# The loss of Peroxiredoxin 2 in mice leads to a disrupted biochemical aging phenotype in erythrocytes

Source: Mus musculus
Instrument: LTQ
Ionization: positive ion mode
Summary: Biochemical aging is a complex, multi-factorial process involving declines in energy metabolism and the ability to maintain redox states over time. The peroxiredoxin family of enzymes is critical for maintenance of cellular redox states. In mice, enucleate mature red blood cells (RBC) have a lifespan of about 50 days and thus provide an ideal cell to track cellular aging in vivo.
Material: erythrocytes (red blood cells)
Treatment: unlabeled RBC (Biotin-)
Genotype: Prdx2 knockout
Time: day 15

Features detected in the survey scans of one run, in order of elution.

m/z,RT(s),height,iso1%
936.3,39,1.1e4,-
901.3,39,1.1e4,-
589.7,39,1.0e4,-
236.1,39,7.6e4,-
246.2,39,6.6e4,-
252.2,39,6.0e4,-
197.1,39,4.9e4,-
622.6,39,4.5e4,45
675.6,39,3.6e4,-
544.7,39,3.4e4,-
434.4,39,3.4e4,-
673.4,39,3.2e4,47
702.0,39,3.1e4,-
348.8,39,2.7e4,-
539.8,39,2.6e4,39
448.7,39,2.5e4,-
724.4,39,2.4e4,56
828.6,39,2.4e4,-
839.5,39,2.3e4,-
319.1,39,2.3e4,-
942.6,39,2.3e4,-
641.2,39,2.3e4,-
796.4,39,2.2e4,-
602.1,39,2.1e4,-
834.8,39,2.1e4,-
212.2,39,2.0e4,-
670.3,39,1.9e4,-
910.5,39,1.9e4,-
332.9,39,1.8e4,-
488.5,39,1.7e4,-
516.7,39,1.7e4,-
658.4,39,1.7e4,-
710.5,39,1.5e4,-
450.8,39,1.5e4,-
604.4,39,1.5e4,-
575.6,39,1.5e4,-
686.6,39,1.5e4,-
827.6,39,1.5e4,-
643.9,39,1.5e4,-
685.7,39,1.4e4,-
508.6,39,1.4e4,-
659.6,39,1.4e4,-
536.1,39,1.4e4,-
633.3,39,1.3e4,-
576.5,39,1.3e4,-
810.6,39,1.3e4,-
642.6,39,1.2e4,-
773.9,39,1.1e4,-
380.7,39,1.1e4,-
250.1,39,1.1e4,-
439.8,39,1.1e4,-
795.6,39,1.1e4,-
198.1,39,8.6e4,-
399.1,39,6.5e4,19
156.1,39,6.4e4,-
144.0,39,5.8e4,-
283.3,39,2.6e4,-
161.2,39,2.6e4,-
245.1,39,2.4e4,-
329.8,39,2.3e4,34
238.2,39,1.9e4,-
178.0,39,1.7e4,-
235.1,39,1.5e4,-
256.9,39,1.4e4,-
294.0,39,1.2e4,-
521.8,39,1.0e4,-
184.2,40,8.6e4,-
143.1,40,6.1e4,-
172.1,40,4.7e4,-
231.1,40,3.8e4,-
215.0,40,3.5e4,-
232.0,40,3.2e4,-
142.1,40,2.5e4,-
370.9,40,2.2e4,-
272.8,40,2.2e4,-
419.1,40,1.9e4,-
380.3,40,1.1e4,-
412.7,40,4.5e4,23
320.9,40,4.2e4,-
309.1,40,4.1e4,-
216.1,40,3.7e4,-
313.0,40,3.6e4,-
263.1,40,3.6e4,30
224.1,40,2.8e4,-
307.9,40,2.7e4,-
293.2,40,2.5e4,-
388.9,40,1.9e4,-
160.1,40,1.8e4,-
320.2,40,1.4e4,-
311.9,40,1.2e4,-
350.9,40,1.0e4,-
397.0,40,8.2e4,15
277.1,40,8.0e4,22
120.1,40,7.8e4,-
396.1,40,7.3e4,-
383.8,40,6.8e4,13
225.2,40,6.5e4,-
228.1,40,4.9e4,-
411.8,40,3.4e4,-
302.3,40,1.7e4,-
